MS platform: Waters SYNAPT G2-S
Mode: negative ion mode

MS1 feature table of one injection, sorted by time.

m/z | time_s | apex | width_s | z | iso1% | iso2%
795.520 | 806 | 6.6e2 | 10 | - | - | -
831.501 | 806 | 6.6e2 | 8 | - | - | -
895.526 | 806 | 6.4e2 | 10 | 1 | 74 | -
796.577 | 806 | 6.0e2 | 7 | - | - | -
661.261 | 806 | 4.9e2 | 6 | - | - | -
632.318 | 806 | 3.4e2 | 9 | - | - | -
770.566 | 807 | 3.5e3 | 9 | 1 | 40 | 30
588.329 | 807 | 3.2e3 | 5 | 1 | 27 | -
450.262 | 807 | 3.2e3 | 7 | - | - | -
194.906 | 807 | 3.1e3 | 6 | - | - | -
303.232 | 807 | 3.1e3 | 7 | 1 | 29 | -
871.532 | 807 | 3.0e3 | 9 | 1 | 61 | 33
749.578 | 807 | 2.9e3 | 6 | 1 | 43 | -
778.555 | 807 | 2.8e3 | 7 | 1 | 24 | 27
498.261 | 807 | 2.6e3 | 6 | 1 | 40 | -
826.556 | 807 | 2.4e3 | 7 | 1 | 53 | -
852.571 | 807 | 2.4e3 | 6 | 1 | 45 | -
854.586 | 807 | 2.2e3 | 7 | 1 | 35 | -
769.555 | 807 | 2.1e3 | 10 | - | - | -
878.590 | 807 | 1.9e3 | 5 | 1 | 47 | -
824.540 | 807 | 1.8e3 | 10 | 1 | 63 | -
640.193 | 807 | 1.6e3 | 5 | 1 | 48 | -
452.277 | 807 | 1.5e3 | 8 | - | - | -
580.361 | 807 | 1.4e3 | 8 | - | - | -
327.233 | 807 | 1.4e3 | 8 | - | - | -
606.377 | 807 | 1.4e3 | 9 | - | - | -
848.530 | 807 | 1.3e3 | 5 | - | - | -
747.563 | 807 | 1.2e3 | 6 | 1 | 47 | -
279.232 | 807 | 1.2e3 | 11 | - | - | -
608.391 | 807 | 1.2e3 | 8 | - | - | -
504.307 | 807 | 1.1e3 | 6 | - | - | -
664.193 | 807 | 1.1e3 | 5 | - | - | -
800.539 | 807 | 1.0e3 | 6 | - | - | -
718.534 | 807 | 9.3e2 | 9 | - | - | -
875.562 | 807 | 8.9e2 | 9 | - | - | -
612.329 | 807 | 8.8e2 | 7 | 1 | 35 | -
788.534 | 807 | 8.0e2 | 8 | - | - | -
558.235 | 807 | 8.0e2 | 5 | - | - | -
552.309 | 807 | 7.8e2 | 6 | - | - | -
371.155 | 807 | 7.6e2 | 13 | - | - | -
540.329 | 807 | 7.1e2 | 5 | - | - | -
538.313 | 807 | 6.6e2 | 7 | - | - | -
997.432 | 807 | 6.4e2 | 4 | 1 | 97 | -
494.359 | 807 | 6.3e2 | 6 | - | - | -
917.534 | 807 | 6.3e2 | 8 | - | - | -
904.582 | 807 | 5.1e2 | 13 | - | - | -
554.380 | 807 | 4.9e2 | 6 | - | - | -
832.510 | 808 | 2.9e3 | 14 | - | - | -
592.264 | 808 | 2.7e3 | 8 | - | - | -
775.594 | 808 | 2.7e3 | 6 | 1 | 57 | -
901.505 | 808 | 2.4e3 | 8 | - | - | -
771.635 | 808 | 1.7e3 | 7 | 1 | 49 | -
765.573 | 808 | 1.7e3 | 6 | - | - | -
715.572 | 808 | 1.7e3 | 8 | 1 | 39 | -
927.514 | 808 | 1.6e3 | 5 | 1 | 46 | -
689.558 | 808 | 1.6e3 | 7 | - | - | -
925.501 | 808 | 1.5e3 | 10 | 1 | 88 | -
281.248 | 808 | 1.3e3 | 12 | - | - | -
480.307 | 808 | 1.3e3 | 6 | - | - | -
856.602 | 808 | 1.2e3 | 9 | 1 | 43 | -
850.555 | 808 | 1.2e3 | 7 | - | - | -
199.090 | 808 | 9.7e2 | 13 | - | - | -
814.635 | 808 | 9.6e2 | 7 | - | - | -
797.651 | 808 | 9.3e2 | 11 | 1 | 58 | -
705.553 | 808 | 9.2e2 | 7 | - | - | -
943.477 | 808 | 6.7e2 | 5 | - | - | -
944.483 | 808 | 6.4e2 | 6 | - | - | -
818.571 | 808 | 6.2e2 | 6 | - | - | -
846.662 | 808 | 6.1e2 | 7 | - | - | -
795.566 | 808 | 5.1e2 | 7 | - | - | -
329.248 | 808 | 4.9e2 | 6 | - | - | -
399.187 | 808 | 3.7e2 | 12 | - | - | -
951.519 | 809 | 2.4e3 | 8 | 1 | 46 | 26
872.555 | 809 | 2.0e3 | 6 | 1 | 29 | -
815.502 | 809 | 1.1e3 | 6 | - | - | -
810.519 | 809 | 1.0e3 | 10 | - | - | -
816.509 | 809 | 9.9e2 | 10 | - | - | -
828.478 | 809 | 9.7e2 | 8 | 1 | 47 | 69
171.947 | 809 | 6.3e2 | 4 | - | - | -
942.464 | 809 | 5.7e2 | 5 | - | - | -
544.265 | 809 | 5.7e2 | 8 | - | - | -
518.251 | 809 | 4.9e2 | 6 | - | - | -
150.916 | 809 | 3.9e2 | 13 | - | - | -
870.546 | 811 | 1.5e3 | 8 | - | - | -
546.280 | 811 | 1.4e3 | 9 | - | - | -
779.564 | 811 | 8.5e2 | 11 | - | - | -
717.528 | 811 | 8.0e2 | 7 | - | - | -
594.278 | 811 | 6.9e2 | 11 | 1 | 59 | -
898.577 | 811 | 6.6e2 | 7 | - | - | -
714.551 | 811 | 6.0e2 | 8 | - | - | -
970.495 | 811 | 5.4e2 | 8 | - | - | -
993.489 | 811 | 3.6e2 | 6 | - | - | -
964.450 | 811 | 3.3e2 | 6 | - | - | -
636.250 | 812 | 1.2e3 | 8 | - | - | -
192.083 | 812 | 1.2e3 | 12 | - | - | -
704.239 | 812 | 9.6e2 | 7 | 1 | 52 | -
288.620 | 812 | 5.9e2 | 9 | - | - | -
896.560 | 812 | 3.4e2 | 8 | - | - | -
296.616 | 813 | 3.1e3 | 14 | 2 | 30 | -
185.075 | 813 | 1.3e3 | 14 | - | - | -
178.067 | 813 | 1.1e3 | 13 | - | - | -
857.676 | 813 | 6.8e2 | 6 | - | - | -
772.226 | 813 | 6.0e2 | 7 | - | - | -
407.153 | 813 | 5.8e2 | 8 | - | - | -
461.125 | 813 | 4.3e2 | 7 | - | - | -
825.451 | 813 | 4.1e2 | 8 | - | - | -
89.025 | 813 | 3.9e2 | 10 | - | - | -
274.885 | 814 | 2.7e3 | 14 | 1 | 16 | -
206.898 | 814 | 1.5e3 | 15 | - | - | -
379.122 | 814 | 1.2e3 | 11 | - | - | -
393.138 | 814 | 7.3e2 | 11 | - | - | -
616.223 | 814 | 4.7e2 | 11 | - | - | -
336.855 | 814 | 3.4e2 | 9 | - | - | -
872.467 | 815 | 4.2e2 | 7 | - | - | -
357.140 | 816 | 7.7e2 | 13 | - | - | -
157.012 | 816 | 6.5e2 | 12 | - | - | -
792.860 | 816 | 4.7e2 | 5 | - | - | -
546.833 | 817 | 7.5e2 | 14 | 1 | 33 | -
154.947 | 817 | 3.7e2 | 12 | - | - | -
306.919 | 818 | 9.4e2 | 19 | - | - | -
750.797 | 818 | 4.8e2 | 17 | - | - | -
330.880 | 818 | 4.6e2 | 6 | - | - | -
292.987 | 818 | 3.6e2 | 17 | - | - | -
410.859 | 819 | 1.1e3 | 17 | - | - | -
954.754 | 819 | 5.0e2 | 12 | - | - | -
398.867 | 819 | 4.7e2 | 28 | - | - | -
654.842 | 819 | 4.6e2 | 18 | - | - | -
342.872 | 820 | 1.7e3 | 14 | 1 | 20 | -
478.846 | 820 | 1.1e3 | 12 | - | - | -
238.932 | 820 | 8.1e2 | 23 | - | - | -
102.957 | 820 | 6.3e2 | 22 | - | - | -
524.887 | 820 | 6.0e2 | 14 | - | - | -
298.942 | 820 | 3.9e2 | 16 | - | - | -
374.906 | 821 | 7.3e2 | 13 | - | - | -
682.809 | 821 | 7.1e2 | 14 | - | - | -
442.893 | 821 | 6.9e2 | 14 | - | - | -
614.821 | 821 | 6.2e2 | 15 | - | - | -
360.974 | 821 | 4.9e2 | 13 | - | - | -
750.789 | 821 | 4.1e2 | 12 | - | - | -
222.961 | 821 | 3.7e2 | 12 | - | - | -
376.904 | 821 | 3.6e2 | 8 | - | - | -
722.830 | 821 | 3.4e2 | 18 | - | - | -
1064.805 | 823 | 2.6e3 | 5 | - | - | -
1132.791 | 823 | 2.0e3 | 4 | - | - | -
962.825 | 823 | 1.9e3 | 4 | - | - | -
894.836 | 823 | 1.7e3 | 5 | - | - | -
826.850 | 823 | 1.5e3 | 6 | - | - | -
864.818 | 823 | 1.1e3 | 5 | - | - | -
818.788 | 823 | 8.8e2 | 8 | - | - | -
592.872 | 823 | 8.3e2 | 8 | - | - | -
510.883 | 823 | 8.2e2 | 11 | - | - | -
426.923 | 823 | 7.9e2 | 12 | - | - | -
1000.797 | 823 | 7.6e2 | 6 | 1 | 99 | -
786.840 | 823 | 7.5e2 | 8 | - | - | -
326.903 | 823 | 7.4e2 | 14 | - | - | -
922.813 | 823 | 7.4e2 | 5 | - | - | -
896.823 | 823 | 7.2e2 | 5 | - | - | -
886.769 | 823 | 7.0e2 | 9 | 1 | 43 | 33
578.868 | 823 | 6.8e2 | 13 | - | - | -
796.832 | 823 | 6.6e2 | 8 | 1 | 44 | -
646.856 | 823 | 6.4e2 | 7 | - | - | -
854.827 | 823 | 6.1e2 | 8 | 1 | 45 | -
1022.742 | 823 | 6.0e2 | 7 | - | - | -
728.847 | 823 | 5.8e2 | 7 | - | - | -
990.796 | 823 | 5.5e2 | 6 | - | - | -
562.895 | 823 | 5.5e2 | 7 | - | - | -
660.860 | 823 | 5.2e2 | 10 | - | - | -
880.794 | 823 | 5.1e2 | 9 | 1 | 76 | -
714.843 | 823 | 5.0e2 | 7 | - | - | -
630.886 | 823 | 4.9e2 | 10 | - | - | -
456.898 | 823 | 4.7e2 | 13 | - | - | -
782.829 | 823 | 4.3e2 | 8 | - | - | -
812.807 | 823 | 4.3e2 | 10 | - | - | -
1158.724 | 823 | 4.2e2 | 7 | - | - | -
1068.784 | 823 | 4.1e2 | 5 | - | - | -
1016.758 | 823 | 4.1e2 | 8 | - | - | -
955.758 | 823 | 4.0e2 | 6 | - | - | -
790.814 | 823 | 3.8e2 | 10 | - | - | -
240.928 | 823 | 3.8e2 | 20 | - | - | -
1014.770 | 823 | 3.4e2 | 5 | - | - | -
808.830 | 824 | 3.6e3 | 6 | 1 | 15 | 13
672.856 | 824 | 3.5e3 | 6 | 1 | 17 | 13
876.819 | 824 | 3.4e3 | 5 | - | - | -
740.843 | 824 | 3.3e3 | 5 | - | - | -
1012.791 | 824 | 2.7e3 | 5 | - | - | -
902.824 | 824 | 2.7e3 | 5 | - | - | -
936.815 | 824 | 2.3e3 | 5 | - | - | -
970.809 | 824 | 2.2e3 | 5 | - | - | -
944.803 | 824 | 2.1e3 | 6 | - | - | -
514.892 | 824 | 2.0e3 | 19 | 1 | 15 | -
1148.763 | 824 | 2.0e3 | 5 | - | - | -
834.836 | 824 | 1.9e3 | 5 | - | - | -
1080.779 | 824 | 1.8e3 | 5 | 1 | 21 | -
1004.804 | 824 | 1.8e3 | 4 | - | - | -
446.905 | 824 | 1.8e3 | 21 | - | - | -
582.879 | 824 | 1.8e3 | 13 | - | - | -
868.830 | 824 | 1.5e3 | 5 | - | - | -
1046.785 | 824 | 1.4e3 | 5 | - | - | -
944.815 | 824 | 1.3e3 | 10 | - | - | -
650.866 | 824 | 1.3e3 | 9 | - | - | -
